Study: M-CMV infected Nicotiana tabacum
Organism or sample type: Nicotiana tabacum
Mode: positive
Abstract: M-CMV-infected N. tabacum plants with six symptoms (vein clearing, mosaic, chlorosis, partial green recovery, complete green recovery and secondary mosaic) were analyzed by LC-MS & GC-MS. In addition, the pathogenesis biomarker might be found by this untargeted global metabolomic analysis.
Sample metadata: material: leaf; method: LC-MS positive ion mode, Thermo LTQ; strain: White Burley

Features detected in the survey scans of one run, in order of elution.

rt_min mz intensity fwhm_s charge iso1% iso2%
4.18 238.1 2.2e4 2 - - -
4.18 390.3 2.1e4 3 - - -
4.18 519.5 2.0e4 3 - - -
4.18 828.6 1.7e4 3 - - -
4.18 552.3 1.6e4 4 - - -
4.18 575.4 1.5e4 5 - - -
4.18 992.7 1.5e4 2 - - -
4.18 291.3 1.5e4 3 - - -
4.18 293.5 1.3e4 3 - - -
4.19 241.1 4.5e4 3 - - -
4.19 606.2 4.4e4 2 1 31 -
4.19 805.5 4.4e4 4 - - -
4.19 483.0 3.6e4 2 - - -
4.19 353.4 2.8e4 2 - - -
4.19 556.5 2.5e4 2 - - -
4.19 991.3 2.0e4 3 - - -
4.19 611.5 1.9e4 2 1 53 -
4.19 820.9 1.3e4 3 - - -
4.20 591.1 5.5e4 2 - - -
4.20 984.6 2.7e4 1 - - -
4.20 593.3 2.4e4 1 - - -
4.20 353.3 2.2e4 3 - - -
4.20 605.6 1.8e4 3 - - -
4.20 827.6 1.7e4 10 - - -
4.20 363.2 2.2e4 3 - - -
4.20 634.2 2.1e4 2 1 45 -
4.20 368.4 1.7e4 3 - - -
4.21 347.2 2.8e4 2 - - -
4.21 823.3 2.6e4 4 - - -
4.21 837.2 2.0e4 4 1 83 -
4.21 537.4 1.6e4 3 - - -
4.21 222.3 1.5e4 2 - - -
4.22 407.2 5.7e4 2 1 25 12
4.22 341.4 4.8e4 4 - - -
4.22 402.2 3.7e4 2 1 32 -
4.22 226.1 2.5e4 3 - - -
4.22 536.2 2.3e4 10 - - -
4.22 804.5 1.6e4 2 - - -
4.22 412.4 3.0e4 3 - - -
4.22 361.3 2.4e4 3 - - -
4.22 282.1 2.2e4 2 - - -
4.22 488.5 1.8e4 4 - - -
4.22 332.2 1.6e4 5 - - -
4.23 194.1 4.2e4 4 - - -
4.23 356.3 3.7e4 2 - - -
4.23 255.1 3.3e4 2 - - -
4.23 522.5 2.7e4 2 - - -
4.23 523.4 2.6e4 4 - - -
4.23 240.2 2.6e4 4 - - -
4.23 357.2 2.1e4 3 - - -
4.23 254.2 2.0e4 3 - - -
4.23 521.5 1.6e4 3 - - -
4.24 274.1 2.9e4 3 - - -
4.24 390.2 2.6e4 2 - - -
4.24 257.2 2.2e4 2 - - -
4.24 878.6 1.5e4 2 - - -
4.25 308.4 2.3e4 3 - - -
4.25 276.0 2.0e4 2 - - -
4.25 139.0 2.0e4 4 - - -
4.25 821.2 1.9e4 4 - - -
4.25 260.2 2.9e4 3 - - -
4.25 806.6 2.5e4 3 - - -
4.25 291.3 2.2e4 2 - - -
4.25 440.6 2.2e4 6 - - -
4.25 375.4 2.0e4 3 - - -
4.26 238.1 4.1e4 2 - - -
4.26 362.2 3.5e4 6 - - -
4.26 836.6 2.3e4 3 - - -
4.26 446.4 2.1e4 3 - - -
4.26 862.8 1.3e4 3 - - -
4.27 554.4 4.2e4 2 1 55 -
4.27 237.1 3.5e4 2 - - -
4.27 367.3 2.3e4 3 - - -
4.27 162.1 1.9e4 24 - - -
4.27 348.2 1.5e4 2 - - -
4.28 346.3 1.8e4 4 - - -
4.28 837.2 1.5e4 2 - - -
4.28 267.4 1.4e4 4 - - -
4.28 411.4 1.4e4 4 - - -
4.28 433.4 2.9e4 2 - - -
4.28 822.4 2.1e4 5 - - -
4.28 428.4 1.4e4 9 - - -
4.29 807.4 3.4e4 2 1 61 26
4.29 273.2 2.9e4 3 - - -
4.29 315.2 2.5e4 3 - - -
4.29 976.7 1.7e4 2 - - -
4.29 640.1 1.7e4 4 - - -
4.30 824.4 4.3e4 2 1 43 -
4.30 295.0 3.3e4 3 - - -
4.30 829.6 3.0e4 3 - - -
4.30 316.2 2.2e4 3 - - -
4.30 106.9 1.6e4 37 - - -
4.31 296.0 3.6e4 6 - - -
4.31 266.1 1.5e4 3 - - -
4.31 758.3 1.3e4 3 - - -
4.32 265.3 2.0e4 5 - - -
4.32 282.2 1.8e4 3 - - -
4.32 519.5 1.7e4 3 - - -
4.33 405.3 4.3e4 2 - - -
4.33 520.1 3.6e4 2 1 26 -
4.33 226.1 2.8e4 3 - - -
4.33 406.3 2.1e4 2 - - -
4.33 525.4 1.8e4 3 - - -
4.33 283.2 1.7e4 3 - - -
4.33 488.3 5.2e4 4 1 35 -
4.33 300.2 3.0e4 3 - - -
4.33 404.1 1.6e4 4 - - -
4.34 493.3 4.6e4 2 1 40 -
4.34 823.4 2.0e4 2 - - -
4.34 743.6 2.0e4 4 - - -
4.34 509.1 1.5e4 3 - - -
4.35 190.1 3.9e4 3 - - -
4.35 290.3 3.8e4 3 - - -
4.35 358.4 2.6e4 4 - - -
4.35 286.3 2.6e4 4 - - -
4.36 330.3 3.6e4 2 - - -
4.36 331.3 3.4e4 2 1 36 29
4.36 325.3 1.5e4 4 - - -
4.36 352.1 5.6e4 2 1 24 -
4.36 357.3 5.2e4 2 - - -
4.36 587.0 2.3e4 3 - - -
4.36 347.3 1.9e4 2 - - -
4.36 440.6 1.7e4 4 - - -
4.36 770.6 1.6e4 2 - - -
4.36 251.2 1.5e4 4 - - -
4.36 284.2 1.4e4 9 - - -
4.36 467.4 1.3e4 3 - - -
4.37 805.3 4.2e4 2 1 60 -
4.37 371.6 3.5e4 2 - - -
4.37 377.3 2.9e4 2 1 37 -
4.37 119.0 2.3e4 48 - - -
4.37 123.0 1.8e4 37 - - -
4.37 235.1 1.7e4 24 - - -
4.37 289.1 1.5e4 5 - - -
4.37 828.7 1.5e4 3 - - -
4.37 757.7 1.4e4 4 - - -
4.37 276.2 1.3e4 5 - - -
4.38 206.0 5.5e4 2 - - -
4.38 211.1 4.0e4 2 - - -
4.38 752.1 3.7e4 2 1 36 -
4.38 611.4 1.5e4 4 1 57 -
4.39 220.1 4.9e4 2 - - -
4.39 225.1 2.1e4 4 - - -
4.39 365.4 1.6e4 3 - - -
4.39 295.7 4.7e4 14 1 33 -
4.39 222.1 1.8e4 6 - - -
4.39 412.3 1.6e4 4 - - -
4.40 381.4 3.8e4 3 1 33 -
4.40 92.2 3.1e4 8 - - -
4.40 582.2 2.0e4 4 1 50 -
4.40 492.4 1.5e4 4 - - -
4.40 578.2 1.3e4 4 - - -
4.42 319.3 2.5e4 3 - - -
4.42 380.2 1.6e4 2 - - -
4.42 320.3 1.5e4 4 - - -
4.42 385.3 1.4e4 12 - - -
4.43 258.1 1.7e4 4 - - -
4.43 887.0 1.6e4 3 - - -
4.43 821.3 1.5e4 4 - - -
4.43 822.4 1.4e4 2 - - -
4.44 448.4 2.2e4 4 - - -
4.44 610.3 1.7e4 5 - - -
4.44 850.8 1.5e4 4 - - -
4.44 824.6 4.6e4 3 1 61 -
4.44 913.2 1.4e4 4 - - -
4.44 545.5 1.4e4 3 - - -
4.44 986.4 1.4e4 6 - - -
4.44 895.6 1.3e4 4 - - -
4.45 863.3 6.9e4 2 1 37 27
4.45 860.3 6.5e4 2 1 85 -
4.45 845.5 5.2e4 2 1 57 -
4.45 826.2 5.0e4 3 - - -
4.45 826.8 3.5e4 3 1 61 -
4.45 835.7 2.8e4 3 - - -
4.45 268.1 2.8e4 3 - - -
4.45 887.6 2.5e4 2 - - -
4.45 587.6 2.3e4 2 - - -
4.45 376.3 2.3e4 2 - - -
4.45 967.2 2.3e4 2 1 68 -
4.45 883.5 1.6e4 2 1 60 -
4.45 818.6 1.5e4 3 1 37 -
4.45 843.4 1.4e4 7 - - -
4.45 904.4 1.4e4 2 - - -
4.45 482.7 1.4e4 3 - - -
4.45 876.1 1.4e4 2 - - -
4.45 917.7 1.3e4 4 - - -
4.45 842.5 1.3e4 3 - - -
4.46 866.4 2.0e4 2 1 63 -
4.46 257.5 1.3e4 5 - - -
4.46 346.2 2.6e4 5 - - -
4.46 329.3 1.9e4 8 - - -
4.46 478.2 1.8e4 3 - - -
4.46 483.4 1.5e4 13 - - -
4.46 585.4 1.4e4 4 - - -
4.47 222.1 3.5e4 3 - - -
4.47 407.4 2.9e4 3 - - -
4.47 231.1 2.7e4 3 - - -
4.47 227.1 2.6e4 4 - - -
4.47 351.4 2.0e4 2 - - -
4.47 589.6 1.5e4 3 1 57 -
4.47 428.4 1.4e4 3 - - -
4.48 360.2 2.6e4 5 - - -
4.48 433.5 2.2e4 3 1 46 -
4.48 977.6 1.8e4 4 - - -
4.49 328.3 1.4e4 7 - - -
4.49 578.5 1.4e4 5 - - -
4.49 338.3 1.3e4 3 - - -
4.50 603.5 3.5e4 2 1 29 -
4.50 637.4 2.2e4 1 - - -
4.50 258.1 2.2e4 3 - - -
4.50 373.4 1.7e4 4 - - -
4.50 246.2 1.5e4 13 - - -
4.50 303.5 3.6e4 3 - - -
4.50 309.2 3.5e4 4 - - -
4.50 331.3 2.1e4 3 - - -
4.50 440.6 1.9e4 4 - - -
4.51 313.3 4.3e4 2 - - -
4.51 98.8 2.9e4 144 - - -
4.51 323.2 2.6e4 2 - - -
4.51 314.3 1.8e4 3 - - -
4.51 310.2 1.7e4 5 - - -
4.51 352.3 1.7e4 4 - - -
4.51 273.2 1.5e4 5 - - -
4.52 325.3 4.1e4 2 1 30 -
4.52 348.3 3.8e4 2 - - -
4.52 893.5 2.0e4 3 - - -
4.52 546.6 1.5e4 4 - - -
4.52 347.2 5.4e4 5 - - -
4.52 546.4 1.9e4 5 - - -
4.52 340.3 1.9e4 3 - - -
4.52 556.1 1.8e4 2 - - -
4.52 588.3 1.3e4 8 - - -
4.53 524.4 5.2e4 2 1 56 -
4.53 220.1 4.1e4 3 - - -
4.53 212.2 3.8e4 3 - - -
4.53 393.4 2.6e4 2 - - -
4.53 219.2 1.5e4 16 - - -
4.53 588.7 1.4e4 4 - - -
4.54 425.4 5.1e4 3 1 27 19
4.54 419.7 2.8e4 1 - - -
4.54 293.3 2.5e4 3 - - -
4.54 418.6 2.1e4 3 - - -
4.54 539.2 1.9e4 3 - - -
4.54 545.5 1.9e4 3 - - -
4.54 402.5 1.8e4 2 - - -
4.54 729.4 1.6e4 5 - - -
4.54 724.1 1.6e4 2 - - -
4.54 536.4 1.6e4 4 - - -
4.54 221.2 1.5e4 4 - - -
4.54 583.3 1.4e4 6 - - -
4.54 573.4 1.3e4 6 - - -
4.55 230.2 4.9e4 2 - - -
4.55 574.3 3.3e4 3 1 34 -
4.55 579.5 2.3e4 2 1 39 -
4.55 320.2 2.0e4 3 - - -
4.55 699.5 1.6e4 3 - - -
4.55 466.4 1.5e4 2 - - -
4.55 252.2 1.4e4 5 - - -
4.55 465.3 1.4e4 6 - - -
4.55 424.5 1.3e4 4 - - -
4.56 379.3 4.6e4 2 1 19 -
4.56 179.4 2.8e4 5 - - -
4.56 237.1 2.8e4 4 - - -
4.56 332.3 1.4e4 5 - - -
4.56 462.3 1.3e4 7 - - -
4.56 420.3 6.2e4 2 1 24 -
4.56 845.5 1.5e4 5 - - -
4.57 295.4 3.8e4 14 - - -
4.57 823.4 3.4e4 2 1 53 -
4.57 522.3 2.8e4 3 - - -
4.57 520.1 1.4e4 8 - - -
4.57 540.3 1.3e4 5 - - -
4.57 927.8 3.9e4 2 1 59 -
4.57 377.3 3.3e4 2 1 38 -
4.57 502.1 2.2e4 6 - - -
4.57 461.5 1.8e4 2 - - -
4.57 467.3 1.8e4 6 - - -
4.57 825.6 1.6e4 2 - - -
4.57 479.2 1.5e4 2 - - -
4.57 584.0 1.3e4 4 - - -
4.58 290.3 2.5e4 2 - - -
4.58 925.8 2.1e4 3 - - -
4.58 312.3 2.1e4 2 - - -
4.58 763.6 1.9e4 2 - - -
4.58 289.3 1.5e4 2 - - -
4.59 214.3 5.7e4 2 - - -
4.59 236.0 3.0e4 5 - - -
4.59 215.2 1.9e4 4 - - -
4.59 311.2 1.7e4 4 - - -
4.60 536.2 1.4e4 2 - - -
4.60 256.1 5.0e4 6 - - -
4.60 450.2 2.5e4 2 - - -
4.60 272.1 1.9e4 2 - - -
4.60 541.4 1.5e4 10 - - -
4.60 343.6 1.3e4 4 - - -
4.61 788.3 5.2e4 2 1 18 -
4.61 827.6 3.8e4 2 - - -
4.61 503.7 3.3e4 3 - - -
4.61 804.6 2.0e4 5 - - -
4.61 761.5 1.7e4 6 - - -
4.61 586.3 1.6e4 3 - - -
4.61 803.5 1.5e4 2 - - -
4.61 762.5 1.4e4 6 - - -
4.62 255.3 3.3e4 6 - - -
4.62 504.5 2.7e4 3 - - -
4.62 282.1 2.5e4 2 - - -
4.62 267.4 2.4e4 3 - - -
4.62 297.1 2.1e4 3 - - -
4.62 509.0 1.8e4 3 - - -
4.62 342.2 1.5e4 4 - - -
4.62 430.5 1.4e4 4 - - -
4.62 432.2 6.7e4 2 - - -
4.62 268.1 5.5e4 2 - - -
4.62 278.5 5.0e4 4 - - -
4.62 371.1 4.9e4 3 - - -
4.62 207.3 3.9e4 3 - - -
4.62 438.2 3.8e4 2 - - -
4.62 254.2 3.1e4 3 - - -
4.62 372.1 2.6e4 4 - - -
4.62 240.1 1.9e4 7 - - -
4.62 269.1 1.9e4 5 - - -
4.63 370.3 4.4e4 3 - - -
4.63 431.5 3.8e4 3 - - -
4.63 511.4 1.4e4 2 - - -
4.64 216.2 6.6e4 2 - - -
4.64 386.3 2.5e4 2 - - -
4.64 734.7 1.7e4 3 - - -
4.64 238.2 1.7e4 4 - - -
4.64 344.3 1.5e4 2 - - -
4.64 709.7 1.4e4 3 - - -
4.64 815.3 1.4e4 7 - - -
4.64 473.3 6.6e4 2 1 24 -
4.64 389.2 5.3e4 2 - - -
4.64 391.2 5.2e4 3 - - -
4.64 388.2 3.3e4 2 - - -
4.64 291.2 2.3e4 2 - - -
4.64 462.7 2.2e4 2 - - -
4.64 773.0 1.5e4 3 - - -
4.64 517.5 1.4e4 14 - - -
4.65 313.3 3.7e4 4 - - -
4.65 726.3 3.7e4 3 - - -
4.65 302.2 3.3e4 2 - - -
4.65 273.2 2.0e4 2 - - -
4.65 308.1 1.7e4 2 - - -
4.65 822.5 1.5e4 2 - - -
4.65 285.3 1.3e4 5 - - -
4.66 501.5 3.7e4 3 - - -
4.66 160.5 3.6e4 3 - - -
4.66 393.3 1.9e4 3 - - -
4.66 538.1 1.8e4 3 1 54 -
4.66 320.4 1.8e4 2 - - -
4.66 740.9 1.7e4 2 - - -
4.66 325.3 1.5e4 2 - - -
4.66 326.4 1.4e4 3 - - -
4.66 736.2 1.4e4 4 - - -
4.67 330.4 5.8e4 3 - - -
4.67 261.2 4.7e4 3 1 29 -
4.67 316.3 2.7e4 2 - - -
4.67 335.2 2.6e4 3 - - -
4.67 522.3 1.6e4 2 - - -
4.67 536.2 1.5e4 32 - - -
4.67 447.2 1.5e4 6 - - -
4.67 916.4 1.4e4 4 - - -
4.67 284.3 1.3e4 4 - - -
4.67 400.3 1.3e4 5 - - -
4.67 315.2 7.1e4 2 - - -
4.67 337.3 4.8e4 2 1 24 -
4.67 269.3 4.6e4 2 - - -
4.67 270.2 2.6e4 4 - - -
4.67 257.2 2.0e4 8 - - -
4.67 224.1 1.9e4 7 - - -
4.67 644.3 1.5e4 3 - - -
4.67 735.3 1.5e4 8 - - -
4.68 724.5 1.9e4 2 - - -
4.68 879.6 1.8e4 7 - - -
4.68 527.5 1.4e4 4 - - -
4.69 195.1 3.4e4 4 - - -
4.69 344.2 1.8e4 9 - - -
4.70 794.9 6.8e4 3 - - -
4.70 471.4 5.0e4 1 - - -
4.70 436.2 3.7e4 2 - - -
4.70 363.4 3.4e4 2 - - -
4.70 734.1 2.4e4 6 - - -
4.70 626.3 2.4e4 2 - - -
4.70 523.4 2.2e4 5 - - -
4.70 465.5 2.0e4 3 - - -
4.70 645.4 2.0e4 3 - - -
4.70 358.1 1.8e4 4 - - -
4.70 880.7 1.7e4 3 - - -
4.70 413.5 1.7e4 9 - - -
4.70 345.3 1.5e4 8 - - -
4.70 524.4 1.4e4 9 - - -
4.70 906.8 1.4e4 8 - - -
4.70 364.4 1.4e4 4 - - -
4.70 667.4 1.3e4 3 - - -
4.70 390.3 4.1e4 2 - - -
4.70 194.9 3.2e4 3 - - -
4.70 92.2 2.8e4 19 - - -
4.70 190.1 2.3e4 7 - - -
4.70 174.1 2.0e4 6 - - -
